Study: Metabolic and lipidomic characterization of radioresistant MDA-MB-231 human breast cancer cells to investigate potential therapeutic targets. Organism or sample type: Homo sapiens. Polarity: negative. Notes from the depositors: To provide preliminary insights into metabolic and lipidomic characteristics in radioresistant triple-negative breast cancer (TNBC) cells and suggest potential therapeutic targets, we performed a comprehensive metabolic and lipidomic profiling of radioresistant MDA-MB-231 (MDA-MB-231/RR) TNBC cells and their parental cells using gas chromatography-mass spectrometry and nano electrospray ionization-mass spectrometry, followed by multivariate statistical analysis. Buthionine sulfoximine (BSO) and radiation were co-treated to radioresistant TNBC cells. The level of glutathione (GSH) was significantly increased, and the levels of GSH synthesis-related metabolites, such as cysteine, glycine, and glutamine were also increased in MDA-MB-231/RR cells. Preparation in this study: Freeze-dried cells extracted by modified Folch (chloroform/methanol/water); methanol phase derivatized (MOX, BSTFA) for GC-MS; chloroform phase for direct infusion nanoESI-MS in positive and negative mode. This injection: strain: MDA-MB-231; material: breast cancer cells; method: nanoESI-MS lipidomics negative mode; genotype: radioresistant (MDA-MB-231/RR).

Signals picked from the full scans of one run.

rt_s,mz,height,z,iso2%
79,1087.7,3.6e3,-,-
80,583.3,7.1e3,-,-
80,614.1,5.6e3,-,-
80,538.0,5.2e3,-,-
80,560.6,5.2e3,-,-
80,759.0,4.5e3,-,-
80,552.1,4.3e3,-,-
80,1030.1,3.3e3,-,-
80,1041.6,3.2e3,1,-
80,790.3,5.0e3,-,-
80,1060.6,3.9e3,-,-
80,623.1,3.5e3,-,-
80,773.5,3.4e3,-,-
80,888.6,3.3e3,1,-
80,593.5,3.3e3,-,-
80,536.0,7.5e3,-,-
80,784.3,5.1e3,-,-
80,1065.6,3.9e3,1,-
80,1041.6,3.5e3,1,-
80,511.2,3.5e3,-,-
80,762.7,3.3e3,-,-
80,540.4,3.0e3,-,-
80,776.5,4.2e3,-,-
80,534.4,3.6e3,-,-
80,607.1,6.7e3,-,-
80,887.6,6.1e3,-,-
80,721.6,4.4e3,-,-
80,551.0,4.1e3,-,-
80,634.1,3.6e3,-,-
80,628.1,3.4e3,-,-
80,1034.6,3.1e3,-,-
80,592.7,3.1e3,-,-
80,561.3,7.0e3,-,-
80,863.7,5.0e3,-,-
80,1062.5,4.2e3,1,-
80,614.9,3.8e3,-,-
80,1014.8,3.4e3,-,-
80,533.3,3.2e3,-,-
80,577.8,5.9e3,-,-
80,835.5,5.4e3,-,-
80,750.5,4.4e3,-,-
80,757.6,4.0e3,-,-
80,1063.0,4.0e3,1,-
80,747.2,6.0e3,-,-
80,631.9,3.9e3,-,-
80,744.7,3.4e3,-,-
80,648.1,3.4e3,-,-
81,568.2,6.5e3,-,-
81,557.8,3.3e3,-,-
81,1086.0,3.1e3,-,-
81,612.7,6.4e3,-,-
81,596.9,4.3e3,-,-
81,806.1,4.1e3,-,-
81,722.6,3.6e3,-,-
81,626.4,3.1e3,-,-
81,561.5,6.8e3,-,-
81,582.2,5.5e3,-,-
81,509.0,4.7e3,-,-
81,579.9,4.5e3,-,-
81,861.4,3.7e3,-,-
81,810.6,3.5e3,-,-
81,1085.3,3.3e3,1,-
81,635.0,3.2e3,-,-
81,604.9,3.0e3,-,-
81,559.2,6.8e3,-,-
81,864.6,3.8e3,-,-
81,766.5,3.8e3,-,-
81,578.4,6.2e3,-,-
81,1067.8,3.9e3,-,-
81,511.0,3.8e3,-,-
81,774.5,3.6e3,-,-
81,837.5,3.2e3,-,-
81,1014.4,3.1e3,-,-
81,581.2,4.4e3,-,-
81,1088.7,3.7e3,-,-
81,589.8,4.6e3,-,-
81,832.2,4.3e3,-,-
81,581.5,3.4e3,-,-
81,1039.9,3.2e3,-,-
81,1093.6,3.0e3,1,-
81,810.1,4.5e3,-,-
81,1068.6,4.3e3,-,-
81,580.4,4.3e3,-,-
81,764.5,3.6e3,-,-
81,1060.3,3.5e3,-,-
81,634.3,3.4e3,-,-
81,1089.2,3.3e3,-,-
82,557.0,5.3e3,-,-
82,818.1,5.1e3,-,-
82,549.9,4.7e3,-,-
82,577.3,4.5e3,-,-
82,834.8,4.1e3,1,-
82,591.7,3.9e3,-,-
82,556.2,3.5e3,-,-
82,635.9,3.1e3,-,-
82,632.1,5.6e3,-,-
82,719.6,5.5e3,-,-
82,640.0,4.5e3,-,-
82,641.2,3.6e3,-,-
82,1064.7,5.7e3,-,-
82,614.4,5.3e3,-,-
82,589.3,3.5e3,-,-
82,590.9,3.2e3,-,-
82,818.4,6.7e3,-,-
82,633.0,4.3e3,-,-
82,640.3,3.6e3,-,-
82,744.6,3.5e3,-,-
82,590.5,3.3e3,-,-
82,657.0,3.3e3,-,-
82,790.4,5.6e3,-,-
82,558.5,5.4e3,-,-
82,642.2,4.5e3,-,-
82,1040.1,4.4e3,-,-
82,624.2,4.0e3,-,-
82,534.3,4.0e3,-,-
82,614.6,3.9e3,-,-
82,1059.8,3.0e3,-,-
82,761.5,7.3e3,-,-
82,576.1,6.1e3,-,-
82,722.6,3.7e3,-,-
82,644.1,3.5e3,-,-
82,767.6,3.3e3,-,-
82,566.9,5.0e3,-,-
82,819.5,4.9e3,1,-
82,640.0,4.6e3,-,-
82,861.5,4.1e3,-,-
82,1066.2,4.0e3,-,-
82,558.1,3.9e3,-,-
82,631.8,3.6e3,-,-
82,746.8,3.4e3,-,-
82,883.6,3.3e3,-,-
82,1089.4,3.3e3,1,-
82,1059.6,3.2e3,-,-
82,577.2,4.5e3,-,-
82,836.5,4.0e3,-,-
82,549.1,3.4e3,-,-
83,609.0,7.2e3,-,-
83,615.2,4.2e3,-,-
83,791.3,3.2e3,-,-
83,582.3,6.7e3,-,-
83,592.4,5.4e3,-,-
83,790.6,4.8e3,1,-
83,1037.2,4.2e3,-,-
83,1068.8,3.9e3,-,-
83,1061.3,3.9e3,-,-
83,630.9,3.8e3,-,-
83,774.4,3.6e3,-,-
83,1029.6,3.4e3,-,-
83,630.2,3.8e3,-,-
83,1058.9,3.4e3,-,-
83,759.4,4.9e3,-,-
83,863.6,4.6e3,-,-
83,1066.7,4.1e3,-,-
83,575.7,3.8e3,-,-
83,1068.3,3.6e3,-,-
83,1061.6,3.2e3,-,-
83,628.3,3.2e3,-,-
83,539.1,6.7e3,-,-
83,790.4,5.6e3,1,-
83,809.4,4.4e3,-,-
83,819.3,4.2e3,-,-
83,508.6,3.2e3,-,-
83,592.0,6.4e3,-,-
83,606.7,6.3e3,-,-
83,577.4,4.6e3,-,-
83,1061.7,3.7e3,-,-
83,758.6,3.3e3,-,-
83,718.6,7.5e3,-,-
83,1040.6,5.1e3,-,-
83,863.6,4.8e3,-,-
83,538.5,4.2e3,-,-
83,1012.8,3.9e3,-,-
84,807.2,7.0e3,-,-
84,808.9,6.7e3,-,-
84,583.5,5.8e3,-,-
84,558.7,5.7e3,-,-
84,537.7,5.3e3,-,-
84,511.1,4.5e3,-,-
84,831.5,3.8e3,-,-
84,626.0,3.4e3,-,-
84,1038.2,3.2e3,-,-
84,590.1,6.2e3,-,-
84,559.5,5.1e3,-,-
84,617.1,4.5e3,-,-
84,1069.0,3.9e3,-,-
84,748.8,3.7e3,-,-
84,1042.2,3.1e3,-,-
84,582.5,5.6e3,-,-
84,835.5,5.4e3,1,-
84,719.6,5.3e3,-,-
84,556.4,4.2e3,-,-
84,750.6,4.0e3,1,-
84,1064.9,3.8e3,-,-
84,746.5,3.7e3,-,-
84,642.1,3.6e3,-,-
84,580.2,6.0e3,-,-
84,1059.3,3.9e3,-,-
84,1063.0,3.9e3,-,-
84,1060.8,3.6e3,-,-
84,1043.5,3.2e3,-,-
